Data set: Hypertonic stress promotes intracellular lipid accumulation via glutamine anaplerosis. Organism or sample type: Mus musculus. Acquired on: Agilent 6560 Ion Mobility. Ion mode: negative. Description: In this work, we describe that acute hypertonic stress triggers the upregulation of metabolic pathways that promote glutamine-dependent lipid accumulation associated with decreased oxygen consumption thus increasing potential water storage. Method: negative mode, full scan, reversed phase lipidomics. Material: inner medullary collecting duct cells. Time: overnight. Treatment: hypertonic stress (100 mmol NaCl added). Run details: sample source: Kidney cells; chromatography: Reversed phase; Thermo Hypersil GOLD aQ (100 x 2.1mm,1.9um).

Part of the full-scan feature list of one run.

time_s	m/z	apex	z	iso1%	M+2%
835	1457.109	1.6e4	1	76	-
835	1589.174	1.0e4	-	-	-
835	765.694	1.0e4	-	-	-
836	836.543	2.4e4	1	55	-
836	1506.132	2.3e4	1	93	-
836	1558.158	2.2e4	1	103	-
836	892.641	2.0e4	1	56	-
836	564.537	1.9e4	1	51	-
836	1493.096	1.5e4	-	-	-
836	1610.193	1.1e4	1	111	-
836	1320.085	8.0e3	1	98	-
837	1432.098	2.4e4	1	66	36
837	705.672	2.0e4	1	40	-
837	1406.087	1.8e4	1	80	-
837	662.574	1.2e4	1	61	-
837	1519.113	1.1e4	-	-	-
838	1540.154	2.1e4	-	-	-
838	901.616	1.5e4	1	57	-
838	759.563	9.4e3	-	-	-
838	1281.085	8.1e3	-	-	-
840	1586.200	1.9e4	1	88	-
840	1422.121	1.4e4	1	75	-
840	1628.209	1.2e4	1	100	-
840	761.696	1.1e4	-	-	-
841	239.059	2.3e4	-	-	-
841	165.038	1.3e4	-	-	-
841	313.078	1.2e4	-	-	-
841	1500.540	1.1e4	2	142	-
841	1612.210	8.7e3	1	95	-
843	1605.190	1.7e4	1	51	-
843	833.585	1.7e4	-	-	-
843	809.591	9.5e3	-	-	-
843	1342.119	7.9e3	1	111	-
844	1484.158	2.4e4	1	92	51
844	1550.159	1.9e4	1	83	-
844	865.593	1.3e4	-	-	-
845	1482.129	1.5e4	1	68	-
845	1481.149	1.4e4	-	-	-
845	1579.178	1.0e4	-	-	-
846	1469.134	7.8e3	-	-	-
847	735.686	1.7e4	1	46	-
849	718.539	1.7e4	1	53	-
850	1489.141	1.6e4	-	-	-
850	1461.131	1.4e4	1	127	76
850	1296.082	1.2e4	1	98	-
850	722.673	1.0e4	-	-	-
850	1556.152	7.9e3	1	95	-
851	813.605	2.1e4	-	-	-
851	647.634	1.8e4	1	48	-
851	1504.138	8.3e3	1	100	-
852	1588.197	1.5e4	-	-	-
853	1589.223	1.4e4	-	-	-
853	1600.150	1.1e4	1	96	-
853	1507.144	8.7e3	-	-	-
855	1628.213	1.0e4	1	101	-
855	1503.150	8.6e3	-	-	-
859	1688.200	2.2e4	1	102	56
860	578.551	1.8e4	1	55	-
862	1452.892	2.2e4	1	86	45
862	850.599	1.7e4	-	-	-
864	1672.240	1.4e4	1	102	59
864	839.620	1.1e4	-	-	-
864	968.581	8.4e3	-	-	-
864	848.591	7.8e3	-	-	-
865	871.619	2.5e4	1	57	-
865	649.638	1.4e4	1	49	-
865	838.563	1.3e4	1	55	-
865	493.498	1.0e4	-	-	-
865	1575.226	8.3e3	1	118	-
866	923.647	1.7e4	1	56	-
866	551.534	1.0e4	-	-	-
866	1601.244	9.2e3	-	-	-
866	851.601	7.8e3	-	-	-
867	897.631	1.8e4	1	54	-
867	622.580	1.4e4	-	-	-
867	1602.214	8.5e3	-	-	-
868	1584.185	1.3e4	1	91	-
868	775.578	9.9e3	-	-	-
868	848.773	8.3e3	-	-	-
869	877.615	1.5e4	-	-	-
869	864.574	1.1e4	-	-	-
869	747.687	1.1e4	-	-	-
869	1656.248	1.1e4	1	91	-
870	801.610	1.1e4	-	-	-
870	204.990	8.9e3	-	-	-
870	209.003	8.4e3	-	-	-
871	661.647	1.5e4	-	-	-
871	911.628	1.1e4	-	-	-
871	286.998	1.0e4	-	-	-
871	283.002	8.4e3	-	-	-
871	555.026	8.0e3	-	-	-
872	893.653	1.2e4	-	-	-
872	787.532	1.0e4	-	-	-
872	507.478	1.0e4	-	-	-
872	755.044	8.7e3	-	-	-
872	353.007	8.7e3	-	-	-
872	304.998	8.7e3	-	-	-
872	895.055	7.8e3	-	-	-
873	1173.798	2.3e4	1	62	-
873	165.040	1.8e4	-	-	-
873	761.517	1.4e4	-	-	-
873	952.626	8.1e3	-	-	-
874	313.078	2.1e4	-	-	-
874	731.691	1.9e4	1	64	-
874	565.520	9.1e3	-	-	-
874	731.042	8.8e3	-	-	-
874	285.000	8.3e3	-	-	-
874	913.059	7.9e3	-	-	-
874	176.998	7.8e3	-	-	-
875	549.525	1.1e4	-	-	-
875	401.006	1.1e4	-	-	-
875	515.023	9.9e3	-	-	-
875	365.010	8.9e3	-	-	-
875	763.040	8.7e3	-	-	-
876	784.589	2.3e4	1	54	-
876	903.632	1.8e4	1	63	-
876	703.547	1.2e4	-	-	-
876	1526.181	1.1e4	1	83	-
876	1474.149	9.5e3	-	-	-
876	276.996	9.3e3	-	-	-
876	921.811	7.7e3	-	-	-
876	347.005	7.7e3	-	-	-
877	691.658	2.3e4	-	-	-
877	1458.126	2.0e4	1	100	-
877	769.597	1.3e4	-	-	-
877	1544.185	1.3e4	-	-	-
877	369.005	9.8e3	-	-	-
877	709.038	8.6e3	-	-	-
877	587.028	8.4e3	-	-	-
877	264.991	8.1e3	-	-	-
877	764.696	7.8e3	-	-	-
878	1484.140	1.4e4	1	97	-
878	775.723	1.2e4	-	-	-
878	1493.928	9.7e3	-	-	-
878	577.026	8.8e3	-	-	-
878	821.611	8.6e3	-	-	-
878	429.018	8.4e3	-	-	-
878	1519.139	7.8e3	-	-	-
880	757.044	9.9e3	-	-	-
881	1460.136	1.2e4	1	90	-
881	1492.924	1.1e4	-	-	-
881	469.019	1.0e4	-	-	-
881	951.057	7.9e3	-	-	-
881	773.736	7.7e3	-	-	-
882	565.553	1.1e4	-	-	-
882	1510.153	9.8e3	1	88	109
883	592.570	2.0e4	-	-	-
883	1486.152	1.8e4	1	79	80
883	1534.896	1.4e4	1	90	-
883	692.662	1.2e4	-	-	-
883	507.513	1.2e4	-	-	-
883	703.660	8.7e3	-	-	-
883	889.056	7.9e3	-	-	-
884	821.751	1.3e4	-	-	-
884	1016.725	1.3e4	-	-	-
884	1462.151	1.2e4	1	85	-
884	575.028	9.2e3	-	-	-
884	893.057	9.1e3	-	-	-
884	1519.172	8.7e3	-	-	-
885	721.669	2.1e4	1	52	-
885	1135.718	1.5e4	1	63	-
885	155.071	8.9e3	-	-	-
885	1545.177	8.0e3	-	-	-
886	673.650	1.6e4	-	-	-
886	990.709	1.5e4	-	-	-
886	1514.181	1.0e4	1	75	-
886	337.006	9.0e3	-	-	-
886	939.062	7.8e3	-	-	-
887	875.684	1.7e4	-	-	-
887	299.001	1.1e4	-	-	-
887	961.062	8.0e3	-	-	-
888	919.627	1.7e4	1	55	-
888	850.605	1.1e4	-	-	-
888	806.736	8.7e3	-	-	-
888	907.056	8.0e3	-	-	-
888	1003.064	8.0e3	-	-	-
888	849.771	7.9e3	-	-	-
889	1161.734	1.1e4	-	-	-
889	264.991	1.1e4	-	-	-
889	667.038	9.7e3	-	-	-
889	945.645	9.2e3	-	-	-
889	775.566	8.9e3	-	-	-
890	693.667	1.2e4	-	-	-
890	531.019	1.2e4	-	-	-
890	231.004	1.1e4	-	-	-
890	563.026	1.1e4	-	-	-
890	244.986	1.1e4	-	-	-
890	759.045	1.0e4	-	-	-
890	887.056	9.2e3	-	-	-
890	180.990	8.2e3	-	-	-
891	783.048	1.1e4	-	-	-
891	327.002	1.0e4	-	-	-
891	283.003	1.0e4	-	-	-
892	911.651	2.4e4	-	-	-
892	910.648	2.4e4	-	-	-
892	803.565	1.4e4	-	-	-
892	349.007	1.3e4	-	-	-
893	501.021	1.1e4	-	-	-
893	335.004	1.1e4	-	-	-
893	507.479	8.6e3	-	-	-
893	969.063	8.3e3	-	-	-
894	369.002	1.3e4	-	-	-
894	483.019	1.2e4	-	-	-
894	693.039	1.2e4	-	-	-
894	393.010	1.1e4	-	-	-
894	1207.803	9.8e3	-	-	-
894	849.055	9.7e3	-	-	-
894	681.034	9.5e3	-	-	-
894	315.005	9.2e3	-	-	-
895	379.009	1.1e4	-	-	-
895	377.010	1.0e4	-	-	-
895	827.051	9.8e3	-	-	-
895	859.055	9.8e3	-	-	-
895	795.046	9.6e3	-	-	-
895	229.144	9.5e3	-	-	-
895	285.206	9.4e3	-	-	-
895	295.000	9.2e3	-	-	-
895	877.056	8.8e3	-	-	-
895	933.060	8.7e3	-	-	-
896	808.662	2.0e4	1	68	-
896	922.659	1.7e4	1	68	-
896	807.741	1.6e4	1	63	-
896	841.579	1.4e4	-	-	-
896	579.535	1.3e4	-	-	-
896	467.017	1.2e4	-	-	-
896	381.004	1.2e4	-	-	-
896	859.773	1.1e4	-	-	-
896	411.016	9.9e3	-	-	-
896	931.059	9.5e3	-	-	-
896	831.771	9.3e3	-	-	-
896	263.005	9.3e3	-	-	-
896	933.824	9.0e3	-	-	-
896	607.568	9.0e3	-	-	-
896	919.058	8.6e3	-	-	-
896	311.169	8.6e3	-	-	-
896	913.058	8.6e3	-	-	-
896	979.065	8.5e3	-	-	-
896	995.065	8.0e3	-	-	-
897	896.648	2.2e4	1	59	57
897	866.592	2.1e4	1	53	-
897	847.779	1.6e4	1	57	-
897	431.009	1.2e4	-	-	-
897	877.784	1.1e4	-	-	-
897	664.626	1.1e4	-	-	-
897	833.051	1.0e4	-	-	-
897	785.048	9.9e3	-	-	-
897	917.820	9.6e3	-	-	-
897	259.118	9.4e3	-	-	-
897	963.850	9.1e3	-	-	-
897	279.003	9.1e3	-	-	-
897	925.060	8.9e3	-	-	-
897	891.799	8.8e3	-	-	-
897	951.060	8.7e3	-	-	-
897	917.059	8.5e3	-	-	-
897	971.062	8.1e3	-	-	-
898	345.006	1.1e4	-	-	-
898	365.012	1.1e4	-	-	-
898	274.999	1.1e4	-	-	-
898	439.014	1.1e4	-	-	-
898	347.006	1.0e4	-	-	-
898	297.001	1.0e4	-	-	-
898	605.031	1.0e4	-	-	-
898	273.009	9.7e3	-	-	-
898	911.058	8.8e3	-	-	-
898	649.614	8.6e3	-	-	-
898	999.066	8.6e3	-	-	-
898	941.060	8.5e3	-	-	-
898	216.991	8.5e3	-	-	-
899	401.010	1.5e4	-	-	-
899	363.008	1.3e4	-	-	-
899	399.011	1.2e4	-	-	-
899	759.721	1.2e4	-	-	-
899	905.813	1.1e4	-	-	-
899	875.791	1.1e4	-	-	-
899	757.044	1.1e4	-	-	-
899	461.018	1.1e4	-	-	-
899	299.001	1.1e4	-	-	-
899	329.004	1.0e4	-	-	-
899	845.052	1.0e4	-	-	-
899	861.055	9.9e3	-	-	-
899	844.947	9.7e3	-	-	-
899	909.059	8.8e3	-	-	-
899	790.736	8.7e3	-	-	-
899	939.061	8.7e3	-	-	-
899	243.160	8.6e3	-	-	-
899	977.067	8.2e3	-	-	-
900	242.989	1.4e4	-	-	-
900	415.014	1.3e4	-	-	-
900	230.988	1.3e4	-	-	-
900	421.013	1.2e4	-	-	-
900	1144.928	1.1e4	-	-	-
900	1044.932	1.1e4	-	-	-
900	899.057	9.6e3	-	-	-
900	245.003	8.8e3	-	-	-
900	945.062	8.5e3	-	-	-
900	963.063	8.1e3	-	-	-
901	684.614	2.5e4	-	-	-
901	936.668	2.3e4	1	61	-
901	165.040	1.7e4	-	-	-
901	313.078	1.5e4	-	-	-
901	286.999	1.3e4	-	-	-
901	254.987	1.1e4	-	-	-
901	621.034	1.1e4	-	-	-
901	441.013	1.1e4	-	-	-
901	257.003	1.1e4	-	-	-
901	685.040	1.0e4	-	-	-
901	224.998	1.0e4	-	-	-
901	305.021	9.6e3	-	-	-
901	219.004	9.6e3	-	-	-
901	901.057	8.6e3	-	-	-
901	957.060	8.6e3	-	-	-
901	935.060	8.6e3	-	-	-
901	937.059	8.4e3	-	-	-
901	953.061	8.1e3	-	-	-
902	239.059	1.7e4	-	-	-
902	467.014	1.3e4	-	-	-
902	595.027	1.2e4	-	-	-
902	283.004	1.1e4	-	-	-
902	375.006	1.1e4	-	-	-
902	411.012	1.1e4	-	-	-
902	192.990	1.1e4	-	-	-
902	821.050	1.0e4	-	-	-
902	553.025	1.0e4	-	-	-
902	180.990	9.9e3	-	-	-
902	303.003	9.3e3	-	-	-
902	923.059	8.8e3	-	-	-
902	296.996	8.7e3	-	-	-
902	943.061	8.2e3	-	-	-
902	228.991	8.1e3	-	-	-
902	967.064	8.0e3	-	-	-
903	330.999	1.4e4	-	-	-
903	285.000	1.2e4	-	-	-
903	304.998	1.1e4	-	-	-
903	295.000	9.1e3	-	-	-
903	965.062	8.3e3	-	-	-
903	913.062	7.9e3	-	-	-
904	425.013	1.0e4	-	-	-
904	295.004	9.4e3	-	-	-
904	949.062	8.4e3	-	-	-
905	770.606	2.5e4	1	50	-
906	836.622	1.4e4	-	-	-
906	327.005	8.9e3	-	-	-
907	1566.237	1.8e4	1	96	53
907	808.609	1.6e4	1	75	51
908	1618.271	2.5e4	1	98	52
908	676.625	2.4e4	1	67	-
909	624.593	1.5e4	-	-	-
910	889.822	1.3e4	1	62	-
911	691.683	1.6e4	1	55	-
911	1635.275	1.6e4	1	61	-
911	1660.293	1.4e4	1	96	-
912	928.627	2.2e4	1	61	-
912	954.638	1.2e4	-	-	-
912	993.649	8.9e3	-	-	-
913	874.665	2.1e4	1	58	-
913	1579.268	1.0e4	1	83	-
914	1175.814	2.4e4	1	74	32
914	728.641	1.5e4	-	-	-
915	1647.320	2.2e4	1	82	43
915	812.617	1.5e4	1	58	-
915	914.671	1.1e4	-	-	-
915	835.773	7.8e3	-	-	-
916	771.637	2.3e4	1	43	-
916	874.670	2.1e4	-	-	-
916	535.545	1.3e4	-	-	-
916	786.604	1.2e4	-	-	-
917	773.738	1.7e4	1	57	-
917	817.767	1.1e4	-	-	-
918	861.789	1.7e4	-	-	-
918	919.821	1.1e4	-	-	-
918	1530.216	8.4e3	1	109	-
918	1556.232	7.9e3	1	102	-
919	1543.247	2.5e4	1	94	-
919	850.602	1.7e4	1	57	-
919	1595.278	1.5e4	1	102	70
919	963.854	8.1e3	-	-	-
919	961.856	8.1e3	-	-	-
920	593.584	8.2e3	-	-	-
921	863.785	1.4e4	1	51	-
921	1404.207	1.3e4	1	98	96
921	862.790	1.0e4	-	-	-
921	793.752	9.2e3	-	-	-
922	709.610	1.8e4	-	-	-
922	682.592	1.4e4	-	-	-
922	1479.278	1.1e4	1	107	-
922	162.983	9.2e3	-	-	-
922	945.850	7.9e3	-	-	-
923	810.636	2.2e4	1	55	-
923	683.594	2.1e4	1	54	-
923	718.635	1.8e4	1	60	-
923	656.575	1.3e4	-	-	-
923	819.749	1.3e4	-	-	-
923	173.045	7.9e3	-	-	-
923	129.019	7.9e3	-	-	-
924	1189.765	1.3e4	-	-	-
924	695.034	1.1e4	-	-	-
924	1598.288	7.9e3	-	-	-
925	1018.741	2.5e4	1	59	-
925	1572.276	1.8e4	1	56	-
925	1545.256	1.4e4	1	79	-
